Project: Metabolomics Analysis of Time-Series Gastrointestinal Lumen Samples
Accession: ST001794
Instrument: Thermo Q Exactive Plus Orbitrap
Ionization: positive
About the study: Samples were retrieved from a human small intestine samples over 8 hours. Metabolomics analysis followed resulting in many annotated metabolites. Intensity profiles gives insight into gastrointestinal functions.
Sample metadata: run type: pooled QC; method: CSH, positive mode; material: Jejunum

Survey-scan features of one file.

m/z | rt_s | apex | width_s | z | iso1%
862.629 | 293 | 2.4e5 | 3 | 1 | 56
608.880 | 293 | 1.7e5 | 7 | - | -
896.543 | 293 | 2.6e5 | 4 | 1 | 48
225.210 | 293 | 2.0e5 | 18 | - | -
236.169 | 294 | 3.8e5 | 6 | - | -
201.640 | 294 | 2.2e5 | 3 | - | -
346.882 | 294 | 1.6e5 | 7 | - | -
770.573 | 294 | 6.0e5 | 5 | 1 | 51
755.560 | 294 | 3.5e5 | 5 | - | -
220.935 | 294 | 2.8e5 | 44 | - | -
554.517 | 294 | 1.7e5 | 4 | - | -
405.374 | 295 | 4.9e5 | 3 | 1 | 26
214.144 | 295 | 3.9e5 | 6 | - | -
776.583 | 295 | 3.0e5 | 4 | 1 | 57
728.524 | 295 | 3.0e5 | 4 | 1 | 54
536.506 | 295 | 2.4e5 | 4 | - | -
627.538 | 295 | 7.0e5 | 4 | 1 | 53
214.032 | 295 | 6.8e5 | 31 | - | -
887.568 | 295 | 3.7e5 | 3 | 1 | 61
283.276 | 295 | 2.4e5 | 38 | - | -
400.367 | 295 | 1.7e5 | 4 | - | -
196.181 | 295 | 1.7e5 | 18 | - | -
509.404 | 295 | 1.5e5 | 3 | - | -
904.595 | 296 | 8.0e5 | 4 | 1 | 56
729.594 | 296 | 3.1e5 | 4 | 1 | 44
214.113 | 296 | 1.6e5 | 9 | - | -
909.551 | 296 | 4.2e5 | 4 | 1 | 54
140.069 | 296 | 2.9e5 | 5 | - | -
278.894 | 296 | 2.4e5 | 9 | - | -
880.595 | 296 | 1.7e5 | 5 | 1 | 31
214.065 | 296 | 1.6e5 | 6 | - | -
297.291 | 296 | 1.5e5 | 21 | - | -
395.369 | 297 | 6.9e5 | 3 | 1 | 39
399.364 | 297 | 5.0e5 | 4 | - | -
282.280 | 297 | 4.0e5 | 8 | 1 | 13
343.333 | 297 | 3.1e5 | 29 | 1 | 14
733.612 | 297 | 3.1e5 | 1 | 1 | 29
796.597 | 297 | 3.0e5 | 4 | - | -
580.532 | 297 | 2.9e5 | 2 | - | -
507.404 | 297 | 2.7e5 | 4 | 1 | 45
502.449 | 297 | 2.5e5 | 3 | - | -
603.537 | 297 | 2.1e5 | 5 | 1 | 45
359.328 | 297 | 1.8e5 | 7 | - | -
801.553 | 297 | 1.6e5 | 3 | 1 | 65
794.573 | 297 | 1.5e5 | 3 | - | -
655.529 | 297 | 1.5e5 | 4 | - | -
366.375 | 297 | 1.4e5 | 9 | - | -
294.244 | 297 | 1.4e5 | 7 | - | -
480.398 | 297 | 2.3e5 | 12 | - | -
625.554 | 297 | 2.0e5 | 2 | - | -
777.552 | 297 | 1.6e5 | 3 | 1 | 75
159.027 | 297 | 1.5e5 | 16 | - | -
696.559 | 298 | 2.6e5 | 2 | - | -
772.597 | 298 | 1.7e5 | 2 | - | -
139.124 | 298 | 6.7e5 | 15 | - | -
540.892 | 298 | 2.5e5 | 6 | - | -
241.175 | 298 | 2.1e5 | 20 | - | -
488.875 | 298 | 1.6e5 | 7 | - | -
754.539 | 299 | 5.9e5 | 6 | - | -
472.904 | 299 | 2.4e5 | 43 | - | -
411.364 | 299 | 2.4e5 | 3 | - | -
574.483 | 299 | 1.6e5 | 2 | - | -
214.147 | 299 | 6.8e5 | 21 | - | -
315.211 | 299 | 1.4e5 | 16 | - | -
603.408 | 300 | 3.4e5 | 3 | 1 | 40
626.484 | 300 | 2.0e5 | 3 | - | -
415.274 | 300 | 1.7e5 | 8 | - | -
598.453 | 300 | 1.6e5 | 3 | - | -
214.113 | 300 | 1.8e5 | 3 | - | -
642.633 | 300 | 1.5e5 | 4 | 1 | 47
822.527 | 301 | 2.2e5 | 5 | - | -
1215.774 | 301 | 1.7e5 | 3 | 1 | 86
225.197 | 301 | 1.5e5 | 5 | - | -
196.182 | 301 | 1.6e5 | 5 | - | -
580.496 | 301 | 1.6e5 | 4 | - | -
430.245 | 301 | 1.4e5 | 6 | - | -
449.339 | 302 | 2.7e5 | 10 | - | -
535.438 | 302 | 2.5e5 | 3 | 1 | 44
505.447 | 302 | 2.4e5 | 4 | 1 | 39
533.420 | 302 | 2.4e5 | 3 | - | -
872.543 | 302 | 8.0e5 | 4 | 1 | 49
195.640 | 302 | 2.2e5 | 4 | - | -
820.529 | 302 | 2.2e5 | 3 | 1 | 44
940.530 | 302 | 1.8e5 | 3 | 1 | 61
336.252 | 302 | 1.7e5 | 9 | - | -
195.645 | 302 | 1.4e5 | 5 | - | -
510.490 | 303 | 3.3e5 | 4 | 1 | 37
862.515 | 303 | 2.0e5 | 5 | 1 | 58
705.593 | 303 | 4.7e5 | 4 | 1 | 54
532.473 | 303 | 4.0e5 | 4 | 1 | 45
436.329 | 303 | 2.0e5 | 7 | - | -
492.479 | 303 | 1.8e5 | 3 | - | -
805.057 | 303 | 1.8e5 | 3 | - | -
196.160 | 303 | 1.6e5 | 2 | - | -
214.030 | 304 | 5.3e5 | 3 | - | -
429.242 | 304 | 4.8e5 | 7 | - | -
418.370 | 304 | 4.7e5 | 3 | 1 | 32
463.428 | 304 | 3.6e5 | 3 | 1 | 40
722.557 | 304 | 1.9e5 | 4 | - | -
139.124 | 306 | 6.7e5 | 8 | - | -
